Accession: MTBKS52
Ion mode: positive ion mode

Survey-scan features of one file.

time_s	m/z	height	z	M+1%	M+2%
1060	541.548	1.6e1	-	-	-
1060	646.636	4.6e1	-	-	-
1061	676.662	3.6e1	-	-	-
1061	690.686	3.4e1	-	-	-
1061	537.919	3.2e1	-	-	-
1061	673.897	3.0e1	-	-	-
1061	553.557	2.9e1	-	-	-
1061	659.635	2.0e1	-	-	-
1061	540.562	4.3e1	-	-	-
1061	662.671	4.0e1	-	-	-
1061	619.598	3.5e1	-	-	-
1061	510.502	3.1e1	-	-	-
1061	741.877	2.6e1	-	-	-
1061	663.666	2.6e1	-	-	-
1061	689.686	1.8e1	-	-	-
1061	1178.749	1.1e1	-	-	-
1062	536.523	4.1e1	-	-	-
1062	652.679	3.2e1	-	-	-
1062	675.655	2.6e1	-	-	-
1062	809.862	2.5e1	-	-	-
1062	640.556	1.5e1	-	-	-
1062	1113.765	1.2e1	-	-	-
1062	601.555	2.7e1	-	-	-
1062	558.512	2.0e1	-	-	-
1062	909.786	1.1e1	-	-	-
1063	672.640	3.9e1	-	-	-
1063	628.585	2.7e1	-	-	-
1063	639.652	2.3e1	-	-	-
1063	802.778	1.8e1	-	-	-
1063	556.582	2.1e1	-	-	-
1063	555.560	1.8e1	-	-	-
1063	533.484	1.5e1	-	-	-
1064	581.586	4.3e1	-	-	-
1064	522.510	4.1e1	-	-	-
1064	674.644	3.3e1	-	-	-
1064	605.592	3.1e1	-	-	-
1064	546.514	2.5e1	-	-	-
1064	838.843	2.5e1	-	-	-
1064	560.523	2.4e1	-	-	-
1064	498.513	1.9e1	-	-	-
1064	657.625	1.5e1	-	-	-
1064	864.783	1.2e1	-	-	-
1064	676.678	4.0e1	-	-	-
1064	548.525	3.6e1	-	-	-
1064	651.643	3.0e1	-	-	-
1064	574.526	2.7e1	-	-	-
1064	533.470	1.7e1	-	-	-
1065	579.569	3.3e1	-	-	-
1065	586.539	2.5e1	-	-	-
1065	1074.791	1.1e1	-	-	-
1065	512.519	3.0e1	-	-	-
1065	692.698	2.7e1	-	-	-
1065	710.664	2.1e1	-	-	-
1065	741.890	2.0e1	-	-	-
1065	712.698	1.9e1	-	-	-
1065	730.713	1.4e1	-	-	-
1065	355.296	9.1e0	-	-	-
1066	602.567	4.2e1	-	-	-
1066	638.658	4.1e1	-	-	-
1066	642.608	3.0e1	-	-	-
1066	704.707	2.7e1	-	-	-
1066	597.623	2.0e1	-	-	-
1066	616.584	4.3e1	-	-	-
1066	658.628	3.7e1	-	-	-
1066	534.512	3.1e1	-	-	-
1067	600.544	3.0e1	-	-	-
1067	553.555	2.9e1	-	-	-
1068	145.991	2.9e1	-	-	-
1068	508.490	2.2e1	-	-	-
1068	662.673	4.4e1	-	-	-
1068	666.689	3.3e1	-	-	-
1068	679.694	2.2e1	-	-	-
1068	687.659	1.9e1	-	-	-
1069	152.957	4.4e1	-	-	-
1069	570.725	3.1e1	-	-	-
1070	124.964	2.7e1	-	-	-
1071	434.727	3.1e1	-	-	-
1071	108.967	2.1e1	-	-	-
1071	370.837	3.5e1	-	-	-
1072	253.914	2.7e1	-	-	-
1073	170.976	1.4e1	-	-	-
1073	314.837	1.8e1	-	-	-
1073	411.771	1.6e1	-	-	-
1074	296.866	2.4e1	-	-	-
1074	439.784	1.6e1	-	-	-
1074	229.864	8.1e0	-	-	-
1074	145.938	2.5e1	-	-	-
1074	289.882	1.5e1	-	-	-
1075	515.701	1.1e1	-	-	-
1075	126.968	2.7e1	-	-	-
1075	125.965	2.3e1	-	-	-
1075	529.710	1.1e1	-	-	-
1076	140.962	3.9e1	-	-	-
1076	185.993	4.6e1	-	-	-
1076	144.987	4.3e1	-	-	-
1076	153.961	2.6e1	-	-	-
1076	125.473	1.1e1	-	-	-
1077	111.523	1.7e1	-	-	-
1077	136.467	1.2e1	-	-	-
1077	122.967	1.1e1	-	-	-
